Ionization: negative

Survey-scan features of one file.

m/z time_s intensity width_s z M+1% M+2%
479.362 898 1.3e1 5 - - -
310.742 900 1.2e1 3 - - -
136.886 900 3.5e1 7 - - -
887.668 901 3.1e1 6 1 71 -
163.860 901 8.1e0 3 - - -
114.935 901 2.0e1 9 - - -
174.827 902 3.8e1 12 - - -
218.812 902 1.4e1 5 - - -
681.496 902 1.0e1 4 - - -
926.249 902 9.6e0 6 - - -
485.281 902 5.2e1 13 - - -
199.846 902 4.5e1 4 - - -
216.853 902 2.2e1 7 - - -
293.177 903 2.9e1 15 - - -
494.096 903 2.7e1 17 - - -
770.487 903 7.1e0 5 - - -
406.261 904 2.9e1 4 - - -
325.192 904 2.4e1 3 - - -
494.103 904 2.0e1 9 - - -
127.872 904 1.6e1 6 - - -
118.902 904 1.9e1 4 - - -
162.839 905 2.4e1 4 - - -
102.936 905 1.5e1 6 - - -
264.164 905 1.2e1 6 - - -
683.493 906 2.6e1 7 - - -
161.863 906 2.0e1 6 - - -
901.673 906 3.9e1 6 - - -
887.688 906 3.5e1 3 - - -
234.813 907 1.8e1 4 - - -
197.811 907 3.5e1 8 - - -
406.267 907 2.8e1 4 - - -
114.934 908 2.0e1 8 - - -
144.917 908 1.8e1 3 - - -
669.492 909 4.0e1 9 - - -
492.104 909 3.0e1 6 - - -
113.923 909 2.3e1 11 - - -
466.332 909 1.2e1 5 - - -
195.810 909 3.0e1 7 - - -
125.928 909 2.1e1 14 - - -
159.870 910 1.3e1 9 - - -
